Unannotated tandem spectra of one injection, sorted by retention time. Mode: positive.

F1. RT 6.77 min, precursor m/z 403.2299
	197.170 23
	255.199 19
	269.122 41
	271.152 26
	273.183 45
	283.208 135
	284.326 46
	301.224 19
	303.219 19
	305.158 19
	315.233 27
	326.177 18
	327.387 23
	329.131 1000
	329.810 17
	339.356 19
	343.251 54
	345.255 24
	347.184 19
	357.312 26
	359.369 17
	361.145 89
	367.250 20
	368.143 19
	375.254 22
	384.352 43
	385.253 285
	386.182 146

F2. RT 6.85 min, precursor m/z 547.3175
	277.216 29
	309.273 34
	327.325 31
	363.261 55
	373.184 31
	399.154 34
	401.208 50
	403.287 28
	405.330 31
	417.239 127
	431.249 28
	435.277 28
	447.312 65
	459.307 140
	470.293 38
	473.363 33
	485.493 58
	487.224 202
	489.266 118
	501.563 49
	503.317 59
	511.505 83
	512.341 97
	528.725 179
	529.434 1000
	530.398 726
	538.223 62
	538.957 48

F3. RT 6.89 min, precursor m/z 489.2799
	181.132 57
	270.937 37
	283.067 47
	317.346 56
	319.270 35
	327.167 35
	335.308 40
	359.284 92
	375.285 70
	377.054 55
	389.185 66
	399.111 37
	401.362 125
	415.216 88
	417.303 39
	427.361 42
	429.283 182
	431.072 141
	443.363 74
	445.322 69
	453.387 103
	454.284 81
	461.411 41
	470.492 115
	471.359 1000
	472.246 393
	478.109 57
	480.796 584

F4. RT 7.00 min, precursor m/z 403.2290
	109.120 15
	123.084 28
	197.224 14
	211.211 15
	255.189 23
	269.231 26
	271.248 32
	272.961 53
	283.333 180
	284.294 72
	289.256 14
	315.126 15
	326.258 19
	327.797 16
	329.140 1000
	343.060 92
	345.294 30
	347.260 21
	356.689 14
	357.352 23
	359.439 21
	361.287 100
	367.313 38
	368.321 21
	375.356 18
	385.354 259
	386.243 128
	395.025 17

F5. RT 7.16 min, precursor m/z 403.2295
	123.023 20
	213.133 24
	217.006 12
	221.137 12
	255.170 28
	259.151 17
	269.072 26
	271.205 31
	272.931 56
	283.287 193
	284.263 61
	301.153 19
	303.198 13
	313.257 15
	315.262 17
	329.125 1000
	341.337 13
	343.198 73
	345.282 29
	357.243 38
	358.252 14
	359.251 23
	361.133 97
	367.172 52
	368.250 19
	375.392 21
	385.319 313
	386.186 151

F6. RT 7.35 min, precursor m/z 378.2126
	95.051 128
	99.084 521
	101.118 250
	111.147 214
	113.099 215
	115.043 326
	122.993 338
	139.117 93
	151.157 73
	155.151 154
	157.066 545
	159.092 139
	171.033 104
	181.180 73
	195.109 166
	231.055 95
	248.156 264
	287.227 73
	290.206 171
	315.128 74
	318.241 328
	320.272 77
	334.367 104
	342.293 92
	343.289 354
	359.233 130
	360.220 1000
	361.164 798

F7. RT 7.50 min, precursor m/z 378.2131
	85.115 66
	95.072 119
	99.064 486
	109.135 91
	111.069 214
	113.090 339
	115.146 379
	123.136 148
	129.126 73
	139.102 94
	141.174 285
	157.096 387
	171.159 92
	195.169 142
	196.133 110
	231.020 78
	248.229 255
	290.347 76
	304.223 111
	318.222 130
	320.205 85
	336.318 71
	342.290 125
	343.229 164
	359.369 97
	360.318 1000
	361.249 764
	363.190 82

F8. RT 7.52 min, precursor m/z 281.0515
	123.054 102
	137.086 38
	139.063 30
	149.036 19
	153.049 32
	165.022 30
	167.177 26
	169.084 29
	179.173 33
	193.160 110
	195.097 28
	203.197 26
	205.101 24
	207.063 29
	209.119 28
	217.235 41
	219.258 35
	221.148 143
	223.168 63
	235.170 199
	237.126 24
	239.234 50
	245.143 173
	246.134 19
	253.126 65
	262.255 40
	263.172 1000
	264.194 38

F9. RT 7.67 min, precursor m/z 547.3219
	253.133 38
	255.156 43
	269.036 39
	283.134 45
	309.229 39
	362.159 46
	375.257 46
	415.298 38
	417.200 198
	431.179 55
	433.380 59
	443.058 47
	445.345 48
	447.242 84
	449.217 46
	459.402 142
	473.326 69
	475.245 45
	485.428 74
	487.247 236
	489.344 136
	501.420 83
	503.233 107
	511.597 131
	512.400 105
	528.686 244
	529.442 1000
	530.363 759

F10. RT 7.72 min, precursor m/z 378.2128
	97.110 390
	99.038 484
	101.095 122
	111.137 202
	113.073 263
	115.045 420
	123.087 244
	131.131 73
	137.137 92
	141.048 241
	142.044 85
	157.033 403
	159.051 108
	195.086 192
	231.153 85
	248.252 211
	289.250 123
	290.345 138
	318.207 265
	320.214 67
	327.271 105
	332.278 128
	334.348 104
	342.360 140
	343.189 128
	359.346 192
	360.289 1000
	361.142 690

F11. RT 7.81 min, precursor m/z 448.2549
	99.105 137
	109.123 124
	111.088 93
	113.139 136
	115.113 143
	123.028 124
	125.066 65
	137.142 76
	141.072 246
	142.177 72
	143.111 71
	157.120 116
	169.051 252
	187.132 77
	204.132 101
	289.223 109
	290.164 175
	301.091 60
	318.176 279
	371.229 132
	388.263 81
	395.226 67
	403.206 107
	413.229 285
	429.466 209
	430.458 541
	431.231 1000
	439.794 177

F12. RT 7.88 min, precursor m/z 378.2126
	95.077 82
	97.074 284
	99.016 413
	101.106 150
	111.114 177
	113.154 271
	115.057 348
	120.974 71
	123.056 212
	125.059 108
	137.145 75
	141.012 117
	157.039 335
	195.170 322
	196.165 92
	248.161 206
	289.358 80
	290.319 90
	302.233 66
	315.180 67
	318.203 186
	332.312 97
	342.249 160
	343.224 236
	350.429 67
	359.311 117
	360.267 1000
	361.168 797

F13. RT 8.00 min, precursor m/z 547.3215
	177.216 35
	285.219 31
	317.201 39
	359.253 42
	375.328 50
	385.009 35
	401.308 56
	403.122 41
	415.129 59
	417.327 135
	433.363 88
	443.379 45
	447.377 36
	449.095 35
	459.434 106
	471.482 38
	473.237 34
	485.412 57
	487.242 177
	489.224 119
	501.422 47
	503.303 93
	511.377 78
	512.334 139
	520.294 46
	529.297 1000
	530.289 622
	536.141 36

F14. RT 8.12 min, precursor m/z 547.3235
	209.176 38
	226.968 47
	285.129 43
	304.978 38
	343.222 59
	357.271 41
	359.287 43
	387.285 41
	389.328 40
	417.262 169
	431.413 44
	433.443 42
	447.109 51
	459.285 160
	471.427 63
	485.455 62
	487.404 216
	489.418 148
	501.398 97
	503.325 105
	511.380 89
	512.479 152
	528.639 208
	529.483 1000
	530.391 575
	536.422 41
	538.225 40
	538.882 51

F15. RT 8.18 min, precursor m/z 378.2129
	83.112 69
	85.059 88
	97.067 316
	99.010 315
	101.076 200
	109.086 88
	111.101 312
	113.015 292
	115.015 311
	123.132 168
	137.033 120
	141.142 184
	142.086 95
	155.158 75
	157.160 316
	158.958 98
	248.211 122
	271.178 103
	318.217 179
	332.224 89
	334.266 105
	336.386 72
	342.241 174
	343.233 199
	350.292 86
	359.337 127
	360.253 1000
	361.146 870

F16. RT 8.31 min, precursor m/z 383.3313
	123.061 116
	137.047 72
	163.151 75
	179.142 60
	181.168 52
	193.097 55
	195.078 60
	209.190 51
	211.121 56
	225.226 77
	237.118 53
	239.138 66
	247.311 94
	251.142 99
	253.210 217
	267.215 69
	271.224 58
	281.240 50
	295.167 212
	305.203 59
	309.251 77
	323.212 275
	325.202 92
	337.214 148
	341.196 94
	347.231 101
	365.277 1000
	366.295 59

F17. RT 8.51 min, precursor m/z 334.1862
	101.130 259
	111.151 66
	113.122 184
	115.117 218
	123.122 95
	131.123 91
	139.069 56
	141.137 66
	149.081 98
	155.157 84
	157.154 227
	167.159 110
	169.150 153
	171.063 119
	187.118 55
	212.248 53
	215.121 204
	229.129 50
	257.064 94
	271.279 55
	274.172 142
	276.161 79
	288.286 52
	289.153 45
	298.265 73
	299.195 231
	316.257 643
	317.248 1000

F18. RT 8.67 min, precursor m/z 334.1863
	83.088 41
	97.078 274
	101.053 234
	109.145 123
	113.100 170
	115.131 186
	122.914 103
	141.121 44
	149.172 170
	151.157 55
	155.075 55
	157.069 176
	167.078 135
	169.091 247
	171.084 260
	187.140 95
	203.237 53
	204.123 85
	208.159 54
	211.014 51
	215.206 80
	243.155 51
	271.285 106
	274.202 138
	290.257 41
	299.169 169
	316.162 382
	317.145 1000

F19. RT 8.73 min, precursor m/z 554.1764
	309.342 40
	327.298 28
	339.308 37
	354.177 26
	366.220 31
	367.337 26
	371.042 112
	379.263 39
	381.271 31
	422.266 31
	423.265 43
	433.313 27
	439.176 36
	465.387 56
	491.560 25
	493.463 102
	494.334 68
	495.502 37
	496.318 38
	508.444 38
	509.438 39
	517.394 34
	518.534 50
	519.435 115
	535.272 95
	536.598 317
	537.442 1000
	545.431 42

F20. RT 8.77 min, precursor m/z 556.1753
	201.087 35
	283.327 44
	297.267 45
	309.249 27
	311.335 90
	326.285 22
	353.169 30
	371.368 53
	373.108 55
	381.329 39
	383.281 23
	398.401 23
	425.297 38
	435.082 24
	467.286 44
	468.396 26
	479.249 24
	493.353 28
	495.347 43
	496.307 33
	497.298 32
	498.413 47
	521.467 93
	537.512 88
	538.429 262
	539.422 1000
	547.116 185
	548.014 90

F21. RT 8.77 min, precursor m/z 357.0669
	168.894 5
	180.978 6
	267.000 47
	268.000 58
	268.997 139
	270.976 15
	285.010 119
	286.010 147
	287.007 396
	296.296 15
	341.036 17
	357.069 1000

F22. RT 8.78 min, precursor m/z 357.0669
	123.077 39
	169.192 62
	181.135 48
	183.094 39
	199.187 37
	211.127 35
	213.109 43
	225.222 59
	227.182 57
	239.179 41
	253.271 36
	257.117 70
	267.025 207
	268.016 159
	269.043 1000
	271.009 161
	281.201 39
	285.045 87
	286.149 57
	287.031 289
	296.361 93
	297.228 116
	311.331 121
	315.276 43
	321.119 82
	339.168 474
	340.238 117
	341.079 75

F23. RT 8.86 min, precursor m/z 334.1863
	101.087 363
	109.087 117
	111.094 146
	113.150 271
	115.086 228
	123.099 102
	125.148 101
	127.079 73
	131.145 74
	139.139 130
	141.148 199
	149.106 129
	151.000 61
	155.190 69
	157.105 310
	166.915 245
	169.107 169
	171.089 292
	181.150 61
	187.140 83
	215.167 215
	257.277 98
	259.232 68
	274.204 66
	298.155 59
	299.101 225
	316.293 676
	317.241 1000

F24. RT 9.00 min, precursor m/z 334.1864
	97.099 243
	99.028 159
	111.145 128
	113.018 142
	115.150 158
	123.148 142
	139.124 48
	141.119 65
	149.110 85
	155.122 78
	157.163 253
	165.136 38
	167.027 141
	169.109 268
	171.091 235
	215.124 200
	229.027 43
	242.949 49
	257.217 49
	274.240 137
	276.309 66
	290.221 84
	292.107 79
	298.367 71
	299.305 168
	306.249 51
	316.174 492
	317.130 1000

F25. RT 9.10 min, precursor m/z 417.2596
	97.014 63
	99.074 114
	101.130 35
	109.125 39
	111.074 41
	113.043 64
	123.044 76
	125.072 38
	139.093 43
	153.107 35
	157.096 114
	167.153 35
	169.062 37
	283.210 41
	284.279 64
	297.090 54
	298.256 81
	341.144 134
	343.128 47
	355.145 49
	358.261 60
	360.284 41
	367.200 39
	373.279 48
	383.085 301
	399.300 60
	400.469 463
	401.185 1000

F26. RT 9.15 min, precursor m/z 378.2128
	97.102 276
	99.054 565
	101.124 213
	113.151 359
	115.130 291
	123.099 266
	133.148 75
	141.113 138
	153.039 72
	157.113 508
	159.100 81
	171.194 126
	195.208 73
	196.142 82
	227.114 73
	231.193 137
	248.186 177
	278.209 77
	318.119 263
	319.175 84
	320.172 127
	325.216 72
	332.375 115
	334.255 80
	342.320 207
	343.310 243
	360.268 1000
	361.185 892

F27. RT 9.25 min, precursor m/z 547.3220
	245.203 46
	265.228 44
	329.314 46
	341.285 58
	373.338 47
	389.436 51
	399.341 44
	415.235 54
	417.317 165
	433.396 65
	443.488 60
	447.337 96
	459.269 154
	470.351 47
	471.403 54
	473.397 66
	485.418 67
	487.359 230
	489.462 162
	501.488 122
	503.352 120
	511.365 93
	512.350 121
	515.394 44
	528.751 190
	529.483 1000
	530.392 542
	538.751 63

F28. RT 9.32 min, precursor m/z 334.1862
	95.132 56
	97.077 273
	99.029 118
	101.084 262
	109.063 89
	113.122 215
	125.160 62
	127.143 48
	149.114 193
	151.110 46
	155.184 41
	157.081 192
	167.189 140
	169.117 150
	171.141 177
	187.167 89
	204.023 102
	214.995 113
	219.052 41
	257.124 117
	271.210 59
	272.230 57
	274.086 183
	288.219 57
	292.210 57
	299.318 192
	316.323 512
	317.242 1000

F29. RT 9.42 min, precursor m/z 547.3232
	255.115 71
	283.157 49
	345.283 46
	359.241 53
	375.206 52
	415.354 49
	417.314 132
	427.265 55
	429.345 43
	441.335 46
	447.084 66
	459.315 149
	471.319 69
	473.282 47
	485.230 103
	487.213 309
	488.394 44
	489.333 131
	501.477 81
	503.376 146
	511.422 92
	512.304 91
	517.095 68
	519.562 46
	528.511 197
	529.421 1000
	530.353 655
	538.606 92

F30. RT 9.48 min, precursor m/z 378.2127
	85.112 116
	95.080 200
	97.123 283
	99.031 547
	101.051 206
	109.093 131
	111.145 219
	113.134 222
	115.142 360
	121.120 89
	123.114 253
	125.140 84
	141.081 258
	142.093 158
	157.093 447
	180.948 88
	195.218 173
	231.157 83
	248.228 310
	290.302 97
	318.267 243
	327.180 100
	342.250 134
	343.181 270
	359.361 199
	360.319 986
	361.196 1000
	369.397 93

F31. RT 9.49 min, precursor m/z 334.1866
	97.055 340
	99.024 156
	101.045 298
	109.149 120
	113.070 149
	124.938 75
	131.106 94
	137.158 50
	141.143 82
	149.149 137
	155.176 42
	157.161 220
	164.193 42
	167.094 130
	169.120 209
	171.141 231
	187.167 68
	204.130 72
	215.151 154
	229.122 38
	257.185 96
	271.120 55
	274.271 91
	275.091 38
	298.281 65
	299.243 155
	316.266 684
	317.145 1000

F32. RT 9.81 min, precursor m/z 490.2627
	281.145 43
	291.132 52
	317.990 45
	319.312 93
	359.133 40
	361.281 87
	363.362 64
	375.313 58
	377.215 89
	387.238 43
	389.218 50
	391.282 85
	403.198 159
	417.274 74
	419.266 57
	427.420 41
	429.335 55
	431.220 211
	433.433 156
	435.399 44
	445.462 98
	447.302 46
	455.266 127
	456.318 87
	472.425 105
	473.362 1000
	474.268 460
	482.814 272

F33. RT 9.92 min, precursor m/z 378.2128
	83.053 75
	95.103 80
	97.084 285
	99.063 657
	111.090 172
	113.051 320
	123.104 116
	125.149 110
	141.134 354
	153.091 78
	155.030 124
	157.002 507
	169.219 85
	181.127 101
	191.218 72
	248.226 337
	264.175 106
	295.285 98
	301.079 78
	305.141 90
	311.313 82
	318.126 203
	327.189 69
	331.206 94
	336.161 103
	343.253 210
	360.289 957
	361.256 1000

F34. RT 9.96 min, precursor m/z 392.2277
	99.041 195
	113.061 240
	115.081 80
	127.114 66
	149.113 259
	150.014 140
	157.145 165
	185.024 53
	195.123 82
	262.186 56
	275.983 66
	279.160 240
	280.151 283
	287.140 54
	315.272 83
	318.321 49
	330.258 54
	332.270 96
	333.366 50
	341.192 59
	346.369 102
	350.314 59
	356.212 85
	357.252 383
	373.313 167
	374.345 913
	375.247 1000
	384.165 81

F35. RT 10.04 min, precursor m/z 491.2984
	111.058 110
	113.070 153
	115.134 85
	125.022 62
	139.135 71
	141.101 76
	155.023 65
	157.095 159
	169.086 73
	171.131 88
	215.043 62
	362.255 234
	377.231 67
	404.330 122
	417.200 133
	418.225 71
	429.257 79
	432.293 266
	433.298 87
	434.339 100
	446.394 89
	455.342 66
	456.396 140
	457.328 179
	473.514 290
	474.395 1000
	475.249 796
	483.559 261

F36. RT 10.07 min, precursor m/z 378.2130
	97.030 300
	99.091 564
	101.135 244
	109.082 111
	111.075 314
	113.090 325
	115.126 355
	123.089 268
	125.057 86
	141.167 263
	142.124 94
	155.066 124
	157.106 362
	159.201 85
	195.197 118
	231.057 169
	248.194 297
	252.163 85
	289.345 83
	290.237 111
	315.213 94
	318.128 250
	332.084 132
	342.217 88
	343.275 193
	359.339 188
	360.247 730
	361.173 1000

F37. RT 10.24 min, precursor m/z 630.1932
	207.014 61
	223.030 571
	224.011 163
	225.080 325
	241.043 84
	241.931 49
	309.175 56
	355.243 53
	356.083 60
	357.130 94
	367.263 62
	371.053 616
	372.063 361
	373.058 963
	444.996 166
	446.146 158
	447.136 514
	500.390 60
	541.292 91
	569.305 76
	571.326 52
	572.361 89
	586.347 53
	593.411 70
	595.170 1000
	611.551 157
	612.752 762
	613.518 613

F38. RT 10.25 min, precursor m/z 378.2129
	95.115 142
	97.121 310
	99.035 504
	101.039 204
	109.123 144
	111.077 219
	113.110 349
	115.028 399
	123.059 207
	124.987 91
	133.136 97
	141.130 235
	142.135 113
	155.109 101
	157.084 491
	159.091 118
	171.126 93
	195.094 141
	248.213 350
	290.313 105
	318.110 387
	320.144 101
	336.279 97
	342.081 112
	343.204 176
	359.283 129
	360.317 957
	361.159 1000

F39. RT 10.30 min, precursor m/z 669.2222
	253.229 234
	283.272 485
	295.035 256
	309.170 218
	311.364 569
	325.196 233
	339.154 238
	365.264 261
	367.251 218
	381.301 210
	423.246 214
	425.325 340
	436.067 192
	437.263 221
	439.325 263
	453.211 203
	481.341 300
	539.368 674
	581.478 443
	595.340 366
	609.229 786
	611.492 399
	625.158 293
	634.625 209
	650.688 262
	651.523 1000
	652.475 382
	660.279 214

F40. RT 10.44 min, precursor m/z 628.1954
	223.018 61
	243.258 32
	309.227 38
	311.389 57
	325.301 49
	355.161 46
	369.234 57
	371.088 106
	395.437 34
	411.368 46
	415.365 70
	445.182 44
	497.390 67
	498.345 42
	507.060 35
	539.409 41
	553.456 34
	567.385 55
	568.321 46
	569.360 37
	570.400 47
	591.754 34
	593.405 153
	609.530 85
	610.563 224
	611.537 1000
	619.273 65
	620.141 45

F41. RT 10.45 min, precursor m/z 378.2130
	97.135 310
	99.094 533
	101.109 224
	111.077 220
	113.091 251
	115.073 328
	123.053 172
	139.083 81
	141.075 194
	142.073 115
	155.018 87
	157.141 320
	171.134 93
	181.040 71
	195.167 94
	227.163 64
	231.173 84
	248.182 210
	287.304 66
	290.247 79
	318.329 157
	342.406 134
	343.187 337
	350.393 77
	359.389 138
	360.312 782
	361.163 1000
	369.399 74

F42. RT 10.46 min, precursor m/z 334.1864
	97.076 294
	99.046 126
	109.129 133
	113.024 207
	115.154 167
	123.079 141
	125.086 76
	131.124 45
	149.099 76
	151.119 80
	157.127 179
	167.124 113
	169.113 168
	171.081 134
	183.127 67
	187.163 55
	204.222 74
	211.223 44
	215.135 240
	256.237 49
	257.227 95
	274.253 94
	290.271 80
	291.938 73
	299.245 190
	306.251 98
	316.160 565
	317.125 1000

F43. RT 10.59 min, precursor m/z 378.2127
	95.081 108
	97.131 461
	99.020 598
	101.110 217
	109.129 143
	111.097 330
	113.068 269
	123.140 182
	135.058 67
	137.095 90
	141.181 227
	155.194 98
	157.113 646
	195.204 131
	217.094 76
	231.173 72
	248.208 354
	311.277 83
	315.314 80
	318.107 274
	320.297 90
	327.323 74
	332.410 72
	336.325 89
	342.358 70
	343.202 190
	360.405 1000
	361.240 889

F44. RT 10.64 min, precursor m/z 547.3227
	229.104 53
	269.274 59
	309.205 63
	319.302 50
	343.249 58
	345.233 56
	359.337 51
	361.292 64
	362.292 63
	417.270 281
	428.335 67
	447.214 55
	459.345 130
	470.216 54
	473.386 63
	485.417 58
	487.294 223
	488.545 53
	489.370 136
	503.337 106
	511.327 117
	512.321 108
	515.390 56
	528.769 376
	529.479 1000
	530.401 570
	536.572 75
	538.593 100

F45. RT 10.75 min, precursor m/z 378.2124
	85.093 134
	95.067 194
	97.094 231
	99.086 579
	101.079 230
	109.148 73
	111.127 265
	113.122 249
	115.095 468
	123.057 219
	137.156 117
	153.143 72
	157.080 400
	159.138 85
	171.109 73
	195.179 120
	248.176 436
	290.235 115
	311.234 95
	318.286 231
	320.246 112
	324.232 75
	332.325 96
	342.285 139
	343.248 247
	359.338 194
	360.280 1000
	361.250 852

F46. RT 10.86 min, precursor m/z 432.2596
	141.124 48
	263.226 36
	283.354 37
	289.091 44
	303.212 58
	311.284 108
	312.359 166
	313.324 227
	314.319 63
	319.206 45
	321.020 90
	323.046 59
	331.233 39
	333.332 48
	345.301 79
	351.223 47
	373.116 198
	374.128 42
	375.310 96
	387.326 69
	389.383 83
	391.334 45
	397.422 112
	398.271 100
	415.231 988
	416.256 1000
	424.272 36
	424.994 46

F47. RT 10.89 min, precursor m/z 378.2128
	95.112 107
	97.071 254
	99.055 352
	109.148 94
	111.130 172
	113.003 248
	115.147 367
	123.141 164
	137.178 111
	141.166 113
	142.128 88
	155.118 90
	157.099 348
	159.130 85
	171.164 61
	181.142 66
	202.974 63
	231.111 65
	248.252 328
	290.352 116
	301.240 68
	318.113 247
	320.194 162
	342.256 85
	343.165 215
	359.396 204
	360.308 810
	361.218 1000

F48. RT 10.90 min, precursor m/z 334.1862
	95.089 55
	97.082 306
	99.127 176
	101.045 192
	109.097 127
	111.094 140
	113.077 135
	115.142 192
	123.162 183
	131.033 69
	139.118 66
	149.047 183
	153.108 63
	157.144 223
	167.098 105
	169.101 194
	171.112 266
	203.203 65
	204.218 66
	215.184 241
	257.044 63
	274.175 95
	298.341 81
	299.233 232
	306.172 60
	316.203 582
	317.216 1000
	319.072 55

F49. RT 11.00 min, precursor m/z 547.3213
	177.127 47
	267.146 49
	317.313 48
	333.081 52
	341.170 55
	417.299 278
	428.496 61
	443.259 52
	447.372 62
	453.287 46
	459.220 127
	471.342 46
	473.121 49
	475.251 59
	485.485 57
	487.251 276
	488.767 48
	489.434 158
	499.191 52
	501.416 68
	503.322 76
	511.253 139
	512.291 137
	529.243 1000
	530.254 823
	536.055 56
	538.811 90
	542.146 71

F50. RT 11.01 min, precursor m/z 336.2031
	97.065 647
	123.081 1000
	131.070 881
	156.138 637
	168.000 593
	170.206 504
	222.150 968
	226.888 513
	230.800 612
	245.961 541
	248.208 777
	252.099 578
	286.725 592
	297.716 554
	318.214 816
	318.235 705
	318.285 565

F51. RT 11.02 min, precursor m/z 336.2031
	101.054 86
	123.138 76
	156.968 46
	159.141 43
	164.206 40
	178.166 55
	189.104 63
	192.224 57
	208.132 41
	221.043 46
	222.142 118
	224.198 67
	248.070 141
	262.276 50
	269.205 51
	274.292 38
	276.150 129
	277.182 47
	278.270 99
	280.301 40
	290.299 45
	292.311 90
	300.212 39
	301.253 198
	308.201 90
	317.366 35
	318.242 1000
	319.238 410

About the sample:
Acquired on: LTQ Velos ETD
Run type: blank
Method: LC-MS/MS lipidomics positive mode
Project: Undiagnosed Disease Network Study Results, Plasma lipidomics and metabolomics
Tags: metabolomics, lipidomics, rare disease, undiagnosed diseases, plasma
